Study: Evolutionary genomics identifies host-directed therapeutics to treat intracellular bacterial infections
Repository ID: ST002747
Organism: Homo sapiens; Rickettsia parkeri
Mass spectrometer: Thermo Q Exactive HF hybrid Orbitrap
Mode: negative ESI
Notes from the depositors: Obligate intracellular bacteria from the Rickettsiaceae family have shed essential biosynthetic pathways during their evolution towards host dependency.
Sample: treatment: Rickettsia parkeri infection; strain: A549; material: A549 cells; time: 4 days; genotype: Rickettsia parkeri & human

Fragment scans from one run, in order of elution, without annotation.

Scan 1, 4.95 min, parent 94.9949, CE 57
91.3676 106
94.9950 999

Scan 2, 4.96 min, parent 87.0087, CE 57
82.4488 208
87.0088 999

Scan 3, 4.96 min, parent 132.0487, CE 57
55.9930 348
82.8684 381
117.9304 383
132.0491 999

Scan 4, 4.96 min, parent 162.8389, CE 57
92.9959 228
104.9239 44
118.9925 219
142.9929 93
162.8391 999

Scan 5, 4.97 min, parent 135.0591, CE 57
65.0144 183
66.0097 68
92.0254 999
133.0156 24

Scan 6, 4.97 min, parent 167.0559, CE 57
69.0841 130
75.8061 155
108.0335 203
109.6343 136
123.0567 999
136.3959 140

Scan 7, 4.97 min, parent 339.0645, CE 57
58.0544 54
94.9950 999
112.5904 53
224.9277 55
276.5064 56

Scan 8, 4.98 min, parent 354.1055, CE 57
52.4030 53
56.6768 52
59.2896 57
78.6346 50
87.0088 999
101.2364 56
108.5202 50
112.5354 49
112.8219 50
118.9482 54
149.0984 51
194.4170 50
264.6508 61

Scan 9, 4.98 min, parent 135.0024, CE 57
65.0144 174
66.0097 57
92.0254 999
133.0156 21

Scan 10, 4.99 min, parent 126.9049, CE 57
81.9016 6
104.9190 9
126.9049 999

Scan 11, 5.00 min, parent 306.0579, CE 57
61.9882 999

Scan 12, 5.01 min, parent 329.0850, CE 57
61.9882 999
71.2724 42
87.1599 49
114.0107 50
154.8676 44

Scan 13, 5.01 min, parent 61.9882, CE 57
61.9882 999

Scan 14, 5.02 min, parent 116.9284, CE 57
56.9472 28
73.0296 149
99.9259 644
116.9285 999

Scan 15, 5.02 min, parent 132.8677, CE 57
60.9309 37
83.9927 37
86.0480 35
115.9206 49
132.8678 999

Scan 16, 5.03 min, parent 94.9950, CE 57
64.6642 135
76.9700 184
94.9951 999

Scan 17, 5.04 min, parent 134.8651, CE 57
65.0144 171
66.0097 56
92.0254 999
133.0155 26
134.8654 213

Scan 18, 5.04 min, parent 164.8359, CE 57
73.6511 56
164.8361 999

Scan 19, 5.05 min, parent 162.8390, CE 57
92.9957 37
118.9920 56
122.0275 12
142.9926 17
148.0006 12
162.8391 999

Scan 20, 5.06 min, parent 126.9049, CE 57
61.9684 7
79.8865 7
104.9202 8
126.9049 999

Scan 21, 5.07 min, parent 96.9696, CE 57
62.0751 30
78.9591 999
79.9572 45
96.9694 102

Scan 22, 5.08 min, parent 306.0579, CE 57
61.9882 999
187.1501 21
205.5843 25

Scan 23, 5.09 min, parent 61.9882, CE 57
61.9882 999

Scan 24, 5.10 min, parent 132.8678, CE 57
52.4054 29
52.6355 26
132.8678 999

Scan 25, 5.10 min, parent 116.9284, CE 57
66.9432 33
67.9479 29
73.0295 182
99.9257 745
116.9285 999

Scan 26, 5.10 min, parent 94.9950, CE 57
53.4743 133
54.5297 116
71.3889 116
76.9698 236
94.9950 999

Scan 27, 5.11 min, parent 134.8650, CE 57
58.0151 31
61.0470 35
65.0144 123
66.0095 62
92.0254 999
134.8652 944

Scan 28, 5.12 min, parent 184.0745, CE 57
66.0023 911
139.9426 938
160.7960 999

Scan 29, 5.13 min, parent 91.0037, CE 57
73.0233 999

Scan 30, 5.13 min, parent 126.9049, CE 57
53.0443 6
60.0030 6
108.1192 7
112.8684 6
126.9049 999

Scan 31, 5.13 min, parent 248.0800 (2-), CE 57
77.5232 45
79.9575 350
93.5888 54
95.1684 64
108.0215 57
129.4686 50
148.2756 56
176.9938 134
184.0019 484
184.5026 71
227.0896 61
248.0801 999
360.0182 59
470.2827 50

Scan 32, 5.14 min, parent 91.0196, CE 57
50.0788 877
51.0648 874
55.9163 765
58.9269 999
59.9854 973
63.9162 746
71.0038 904
78.9772 739
80.0935 897
82.9407 764
84.8724 816
85.0790 874
87.0740 938

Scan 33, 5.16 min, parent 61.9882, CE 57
54.0324 6
61.9883 999

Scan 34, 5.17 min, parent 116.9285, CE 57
53.9338 40
73.0294 200
99.9258 720
116.9285 999

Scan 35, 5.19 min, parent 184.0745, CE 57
63.9626 999
90.9317 842
97.1196 828

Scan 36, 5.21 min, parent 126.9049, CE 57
67.9981 7
126.9049 999

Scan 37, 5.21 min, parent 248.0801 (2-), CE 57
50.9571 21
72.6043 22
79.9574 400
86.0972 22
93.9340 23
105.8204 26
108.0219 56
157.2308 24
176.9932 56
179.4062 36
184.0017 800
184.5036 82
191.0096 59
248.0801 999
287.0396 76

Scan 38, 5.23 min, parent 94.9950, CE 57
91.8215 195
92.3818 235
94.9949 999

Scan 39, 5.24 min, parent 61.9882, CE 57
61.9883 999

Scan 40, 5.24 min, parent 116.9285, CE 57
61.9334 39
73.0296 190
99.9257 818
116.9285 999

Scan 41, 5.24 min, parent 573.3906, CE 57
53.8973 37
78.9589 271
120.9349 33
229.1822 37
231.8893 36
288.2926 566
416.1376 40
513.3699 999

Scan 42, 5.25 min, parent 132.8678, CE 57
68.2222 43
68.4485 42
76.6061 42
99.8339 42
110.1525 49
114.8973 43
118.4428 52
132.8678 999

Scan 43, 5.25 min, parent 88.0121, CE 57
83.4865 999

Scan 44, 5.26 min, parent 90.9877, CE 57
51.2911 910
56.3099 999

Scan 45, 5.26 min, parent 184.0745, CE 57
63.9623 999
69.3577 742
75.7925 705
104.6201 753

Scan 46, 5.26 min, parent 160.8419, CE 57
62.9741 34
87.0088 58
116.9278 46
117.9282 38
160.8421 999

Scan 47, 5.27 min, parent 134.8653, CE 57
89.0099 28
92.0251 44
121.5124 31
134.8655 999

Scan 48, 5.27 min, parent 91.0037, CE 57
78.9201 999

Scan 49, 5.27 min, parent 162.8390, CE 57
52.9109 31
92.9955 108
118.9923 137
142.9924 59
162.8391 999

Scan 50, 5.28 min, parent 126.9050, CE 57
59.9184 7
62.0139 7
126.9049 999

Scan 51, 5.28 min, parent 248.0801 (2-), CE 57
53.8961 22
79.9573 381
98.2747 23
108.0218 50
127.4717 23
160.8425 31
176.9945 55
184.0018 849
184.5032 114
189.0311 24
191.0102 54
200.4999 29
226.0515 25
248.0799 999
266.4728 25
287.0384 81
442.1864 27
